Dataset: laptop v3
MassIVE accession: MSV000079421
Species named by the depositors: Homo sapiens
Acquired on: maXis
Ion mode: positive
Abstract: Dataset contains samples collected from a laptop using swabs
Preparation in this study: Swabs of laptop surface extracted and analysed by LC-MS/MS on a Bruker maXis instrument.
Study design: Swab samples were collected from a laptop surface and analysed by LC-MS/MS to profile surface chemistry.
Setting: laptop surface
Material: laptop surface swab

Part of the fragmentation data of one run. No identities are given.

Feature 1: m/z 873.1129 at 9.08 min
873.106	100
870.626	34
869.609	28
810.604	17
559.506	13
498.882	14
469.925	18
430.914	19
401.925	14
362.921	22
265.960	17
237.236	13
226.950	66
222.092	12

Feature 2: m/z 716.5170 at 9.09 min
716.516	56
714.551	53
713.551	53
713.537	60
647.458	27
485.338	32
430.277	33
429.278	32
313.199	27
231.198	33
226.950	43
185.135	33
174.151	27
173.155	100

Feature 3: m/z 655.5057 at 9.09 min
655.511	100
653.496	12
628.768	12
621.916	11
553.370	12
403.252	11
399.213	13
371.255	12
345.195	14
323.155	10
253.130	11
226.951	15
207.045	12
205.087	10

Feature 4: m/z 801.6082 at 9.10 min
801.606	100
799.620	46
799.546	9
798.621	10
798.533	9
662.451	7
660.451	7
545.354	10
517.843	7
226.947	21
161.094	7
159.973	7
159.119	7
158.965	13

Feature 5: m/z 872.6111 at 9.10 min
872.615	100
870.685	14
870.630	25
870.575	17
869.662	35
869.603	33
868.547	13
801.593	12
634.865	19
559.511	27
469.924	27
430.910	15
401.946	14
226.951	25

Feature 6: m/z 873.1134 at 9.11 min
873.116	100
871.296	9
870.659	24
869.621	25
822.608	9
741.876	12
634.928	14
605.904	8
559.546	9
469.937	10
430.911	14
365.128	9
265.960	44
226.951	28

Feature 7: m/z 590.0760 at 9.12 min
590.069	100
588.487	30
588.427	24
587.533	19
587.479	37
587.472	23
587.399	29
572.032	19
555.362	22
521.417	20
468.537	20
333.216	22
265.963	19
129.991	19

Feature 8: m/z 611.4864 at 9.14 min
611.485	100
609.925	15
609.757	10
609.504	13
609.444	11
609.405	10
608.938	12
608.761	10
372.170	11
345.217	9
329.210	13
268.958	11
205.127	9
158.966	9

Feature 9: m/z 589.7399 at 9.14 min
589.735	100
587.548	20
587.502	40
587.459	58
587.408	16
565.250	16
538.365	18
521.403	30
451.076	16
301.176	16
300.196	17
129.993	15
122.106	16
90.989	15

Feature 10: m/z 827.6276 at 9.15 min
827.621	100
825.636	65
825.529	23
824.566	14
824.325	14
815.085	14
798.030	14
793.046	22
727.500	20
587.380	16
559.365	17
545.367	21
226.954	34
226.151	15

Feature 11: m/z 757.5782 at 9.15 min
757.575	54
756.014	9
755.593	8
755.512	14
754.560	8
728.508	18
728.010	71
727.507	100
642.465	7
501.281	10
430.900	9
265.956	9
226.951	12
58.059	7

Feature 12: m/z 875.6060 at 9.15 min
875.615	27
873.617	56
873.113	100
872.999	8
872.615	100
871.663	16
537.894	13
469.913	8
430.914	7
401.940	9
362.923	11
265.961	19
228.946	8
226.952	18

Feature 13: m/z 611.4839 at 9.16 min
611.484	100
609.746	11
609.486	12
609.448	15
609.406	15
608.922	11
590.086	16
589.723	10
580.415	12
538.354	10
330.218	16
297.164	11
284.268	9
226.952	9

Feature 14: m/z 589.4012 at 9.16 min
589.404	100
587.529	9
587.461	13
586.785	8
586.476	17
586.437	8
577.573	10
522.410	11
492.215	8
410.446	8
331.222	11
278.185	8
245.151	9
158.968	11

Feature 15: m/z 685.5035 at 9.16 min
685.497	48
683.521	11
683.425	7
682.536	13
628.717	6
431.295	8
429.259	8
405.239	8
402.231	15
401.229	100
343.836	6
239.119	7
226.949	8
223.131	7

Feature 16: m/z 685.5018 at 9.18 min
685.500	19
683.535	7
682.524	26
681.500	7
680.489	8
667.132	19
429.266	8
403.241	11
402.232	40
401.291	7
401.228	100
226.957	10
223.146	8
211.142	8

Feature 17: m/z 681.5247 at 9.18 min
681.521	100
679.522	16
678.525	16
678.012	11
658.464	12
402.222	26
401.227	78
373.221	17
366.144	16
365.137	24
337.104	20
267.157	11
226.947	22
164.907	11

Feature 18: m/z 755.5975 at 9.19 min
755.597	100
753.536	22
752.544	16
751.580	17
727.506	20
726.040	12
497.334	13
473.284	14
331.197	13
265.961	16
254.882	12
239.142	12
158.967	13
95.017	12

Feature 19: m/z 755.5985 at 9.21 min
755.595	100
754.052	8
753.576	29
753.031	11
751.542	8
729.710	8
721.402	11
711.364	9
619.523	8
537.907	8
462.713	8
265.958	16
226.952	10
208.128	8

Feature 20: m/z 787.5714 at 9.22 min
787.570	100
785.571	46
784.548	18
783.861	13
783.630	20
783.528	31
757.522	23
727.504	16
447.922	13
403.240	13
265.963	13
242.931	13
226.954	18
121.034	12

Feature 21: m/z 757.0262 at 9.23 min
757.028	100
755.525	61
754.568	18
753.568	18
748.653	11
739.616	9
736.828	9
728.507	11
728.013	27
727.505	45
513.359	10
265.958	19
226.951	29
158.962	13

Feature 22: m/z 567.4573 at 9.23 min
567.458	100
564.880	15
564.378	11
459.301	12
402.338	14
392.231	11
359.256	11
309.343	12
289.205	12
265.966	16
226.950	26
221.965	13
162.941	14
158.962	49

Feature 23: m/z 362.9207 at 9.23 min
361.240	26
360.357	16
358.672	16
305.198	16
244.091	15
243.097	36
226.946	20
211.914	18
194.070	17
188.845	16
163.071	15
161.048	18
158.963	100
122.128	14

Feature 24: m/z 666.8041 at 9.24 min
664.507	58
663.521	44
663.470	33
601.477	29
553.356	27
504.236	25
478.818	25
362.935	33
311.293	28
283.264	34
239.125	25
226.953	100
159.975	23
139.015	25

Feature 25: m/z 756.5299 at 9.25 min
756.529	100
755.011	3
754.580	5
754.535	4
753.569	9
753.531	4
719.486	5
711.363	4
644.514	4
473.282	4
471.293	3
307.204	3
265.961	4
226.952	9

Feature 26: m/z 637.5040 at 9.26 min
637.499	100
635.490	21
634.505	11
604.110	10
487.382	10
380.138	10
366.141	10
293.148	10
283.261	18
265.953	16
227.766	10
226.951	23
198.971	10
158.958	15

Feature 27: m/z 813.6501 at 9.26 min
813.641	100
811.639	18
811.573	26
810.587	16
797.144	10
771.792	11
759.440	10
574.927	10
362.926	14
337.110	11
266.970	12
265.965	12
226.952	32
158.970	11

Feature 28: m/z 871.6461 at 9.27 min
871.644	64
869.650	100
869.604	68
869.134	32
868.664	63
867.632	63
821.550	28
795.236	28
671.342	32
498.914	39
430.924	51
317.171	36
265.968	39
226.953	68

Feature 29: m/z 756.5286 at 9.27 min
756.527	100
754.574	2
754.514	3
754.468	2
753.594	4
753.550	5
750.145	3
738.742	2
711.472	3
623.033	2
289.080	2
265.961	3
226.949	6
225.120	2

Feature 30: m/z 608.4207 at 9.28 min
608.422	100
606.472	15
606.424	10
605.414	34
590.072	12
589.734	9
522.588	11
486.350	11
422.427	9
365.137	20
265.967	9
236.974	9
135.005	9
129.986	10

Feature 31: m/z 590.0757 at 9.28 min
590.075	100
588.525	10
588.456	13
588.410	15
587.916	18
587.519	10
587.460	11
587.401	15
554.363	11
474.321	10
365.144	11
319.225	9
261.145	12
226.952	11

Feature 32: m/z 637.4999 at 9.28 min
637.503	100
635.486	37
634.488	24
562.309	19
499.375	23
487.838	21
362.931	23
283.264	18
227.959	23
226.951	94
223.114	23
205.044	20
197.973	19
158.970	48

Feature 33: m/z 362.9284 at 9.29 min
361.212	30
361.125	30
347.164	30
345.121	31
305.912	41
243.097	46
234.194	31
229.007	34
226.951	51
165.145	32
158.963	100
145.097	29
105.038	40
48.955	37

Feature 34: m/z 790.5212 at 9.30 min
788.565	25
788.069	13
787.569	21
786.575	20
758.038	32
757.529	51
757.026	100
756.526	98
721.553	12
502.279	12
430.915	13
389.256	11
362.923	12
265.962	17

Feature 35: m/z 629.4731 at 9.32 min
629.468	52
626.508	31
593.770	12
418.273	12
375.257	15
345.203	20
321.229	15
319.177	14
318.177	52
317.173	100
309.211	12
217.926	13
184.888	13
159.112	12

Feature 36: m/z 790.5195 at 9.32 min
788.580	14
788.099	9
787.569	17
758.033	36
757.534	59
757.032	95
756.529	100
755.817	8
447.916	9
364.231	8
362.926	9
294.940	9
243.948	12
226.952	19

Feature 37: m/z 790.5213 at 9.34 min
788.584	10
787.577	14
760.290	7
759.032	6
758.541	8
758.032	23
757.529	55
757.030	88
756.648	7
756.529	100
755.210	5
735.843	6
560.768	5
226.954	12

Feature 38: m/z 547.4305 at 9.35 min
545.456	16
545.388	12
414.329	12
298.367	12
264.166	13
263.160	100
249.148	10
243.012	14
233.048	10
191.035	10
182.992	12
171.968	12
113.060	11
104.991	12

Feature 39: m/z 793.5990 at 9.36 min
793.597	53
791.566	7
774.572	9
759.528	7
758.528	11
758.041	23
757.528	61
757.030	78
756.528	100
393.225	7
226.952	8
185.042	11
158.965	10
141.988	7

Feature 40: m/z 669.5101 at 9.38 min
667.519	100
667.472	83
667.133	52
666.794	52
666.480	29
401.216	33
387.235	47
385.236	50
361.238	54
347.219	33
328.220	32
314.356	29
226.953	76
158.967	46

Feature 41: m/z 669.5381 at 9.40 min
669.531	100
667.980	15
667.485	25
667.132	18
666.808	28
666.631	15
648.125	14
647.440	15
386.262	17
385.231	15
384.225	15
297.159	15
226.952	32
158.962	26

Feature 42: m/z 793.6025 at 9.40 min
793.600	30
790.572	8
761.656	10
758.336	9
758.040	17
757.532	81
757.032	100
756.529	73
513.319	14
319.186	9
265.959	9
243.943	10
226.946	13
158.971	11

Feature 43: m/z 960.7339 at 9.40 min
960.745	100
958.694	21
957.721	30
956.717	21
956.660	19
869.607	30
757.059	22
708.808	18
675.409	20
503.903	18
430.929	22
329.211	20
293.169	26
226.951	31

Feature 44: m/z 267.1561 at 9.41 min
267.158	100
265.167	18
265.137	15
262.247	7
254.868	10
241.842	8
239.171	8
231.849	9
209.118	8
200.092	10
193.894	8
135.022	8
129.984	12
118.036	7

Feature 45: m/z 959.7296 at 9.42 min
959.731	100
957.686	12
956.730	10
956.597	10
955.700	14
874.103	9
873.603	9
872.628	9
629.399	8
435.238	9
226.950	30
207.098	10
197.974	12
158.967	10

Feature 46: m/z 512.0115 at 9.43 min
512.007	100
506.840	12
472.009	10
464.441	9
368.353	10
336.187	9
280.172	10
270.972	15
239.960	9
164.911	10
158.960	10
137.059	9
121.963	9
111.104	9

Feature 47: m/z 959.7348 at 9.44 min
959.733	100
957.733	15
957.680	33
956.777	16
956.704	17
923.124	11
884.631	11
882.060	12
645.417	13
589.433	16
265.961	38
226.951	56
158.966	28
129.985	14

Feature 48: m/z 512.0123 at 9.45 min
512.010	100
510.331	18
509.599	20
442.362	17
397.890	16
374.197	17
362.936	18
249.147	17
243.951	17
226.962	19
175.047	16
158.960	17
150.897	23
129.981	18

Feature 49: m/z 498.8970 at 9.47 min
496.237	15
382.099	9
315.241	11
294.928	10
263.169	10
243.059	9
230.925	9
228.953	10
227.989	12
227.952	10
226.951	100
158.965	42
129.984	12
92.972	10

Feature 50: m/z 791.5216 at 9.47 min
789.588	21
788.555	16
759.567	11
758.530	12
758.041	24
757.534	34
757.294	10
757.033	100
756.531	95
605.918	10
430.915	11
401.931	12
362.938	11
226.952	14

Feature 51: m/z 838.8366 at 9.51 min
836.587	8
806.564	7
801.589	11
757.021	10
756.567	7
566.890	9
430.916	21
362.926	30
294.939	17
265.961	8
227.954	7
226.952	100
158.963	19
90.978	7

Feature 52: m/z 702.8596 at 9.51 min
636.465	11
563.322	9
498.893	8
423.203	10
417.325	11
401.228	10
365.137	14
362.926	28
329.210	9
287.024	9
263.120	10
226.951	100
158.963	33
158.926	9

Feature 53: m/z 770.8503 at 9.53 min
751.495	6
748.549	5
631.434	8
557.310	5
525.354	6
503.365	5
485.283	5
430.910	12
362.925	12
262.252	9
227.955	8
226.951	100
159.967	6
158.963	36

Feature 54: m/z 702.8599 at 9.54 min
604.499	7
475.386	8
430.916	9
422.867	7
366.133	9
362.927	30
242.930	7
226.952	100
163.111	7
160.971	8
159.965	15
158.962	45
111.858	7
65.070	8

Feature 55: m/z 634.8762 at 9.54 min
513.363	9
430.921	11
377.258	8
362.918	20
283.263	10
265.985	10
227.015	8
226.950	100
226.886	11
226.123	10
184.890	9
165.075	8
158.963	43
90.976	11

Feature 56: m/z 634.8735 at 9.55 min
632.488	11
609.772	9
590.419	9
561.115	10
362.928	13
307.192	11
292.981	11
284.268	12
271.900	9
226.952	100
172.066	11
164.920	9
159.968	11
158.962	85

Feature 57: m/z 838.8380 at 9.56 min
587.422	5
566.908	7
498.896	7
430.917	24
385.686	5
363.979	5
362.927	26
294.954	8
294.926	5
228.956	8
227.953	10
226.951	100
197.982	5
158.963	31

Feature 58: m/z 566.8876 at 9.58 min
430.920	6
363.937	6
299.067	6
291.156	6
281.299	6
257.186	8
228.957	6
227.957	11
226.951	100
184.898	7
176.078	9
158.964	51
129.993	6
121.030	6

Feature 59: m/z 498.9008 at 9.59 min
457.339	8
366.160	11
362.912	9
298.912	11
295.020	11
226.949	67
206.056	11
184.888	8
182.889	10
162.940	8
162.049	10
158.963	100
129.988	11
90.972	13

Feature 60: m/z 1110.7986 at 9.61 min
906.832	5
770.851	5
702.870	16
634.879	9
567.901	4
566.887	13
498.904	8
431.921	6
430.913	49
362.927	39
294.940	18
286.990	4
226.953	100
158.965	31

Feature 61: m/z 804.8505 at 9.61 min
770.864	19
702.866	18
634.885	19
566.895	22
499.900	11
498.900	31
430.916	55
364.935	10
362.927	97
294.942	23
265.961	11
227.957	14
226.953	100
158.966	13

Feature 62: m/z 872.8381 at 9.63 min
838.840	7
770.852	17
702.883	11
634.885	15
566.896	14
498.901	21
430.916	47
363.928	12
362.927	38
294.945	15
228.961	8
227.952	14
226.953	100
158.965	26

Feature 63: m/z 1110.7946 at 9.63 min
1110.788	12
1042.811	16
906.824	23
838.837	21
770.856	38
702.870	27
634.880	28
566.896	24
498.906	17
430.915	48
362.926	16
294.938	12
226.952	100
158.965	20

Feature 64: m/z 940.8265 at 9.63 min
840.841	14
838.832	16
770.859	19
702.859	28
634.882	18
566.934	16
566.897	23
498.903	51
430.913	69
362.928	53
294.942	15
227.961	23
226.953	100
158.964	38

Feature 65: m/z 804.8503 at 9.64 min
770.856	13
728.801	9
702.868	18
634.885	14
566.886	17
431.924	10
430.912	54
362.926	27
294.940	14
265.964	20
226.953	100
158.964	26
90.978	9
50.949	9

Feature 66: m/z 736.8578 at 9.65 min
702.870	15
668.416	13
634.877	18
566.885	16
498.945	12
498.893	23
431.904	16
430.916	42
363.923	16
362.925	56
226.988	11
226.951	100
184.072	13
158.963	28

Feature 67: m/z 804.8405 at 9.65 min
803.108	15
778.826	15
770.832	18
768.870	16
702.864	18
521.296	15
430.914	20
401.939	29
362.931	71
265.964	22
226.950	100
160.000	15
158.963	16
90.987	16

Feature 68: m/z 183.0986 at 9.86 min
167.144	15
167.010	13
166.117	13
141.956	26
140.971	12
140.947	14
133.032	12
128.965	15
126.973	21
116.974	17
100.934	14
98.961	21
97.969	100
84.934	12
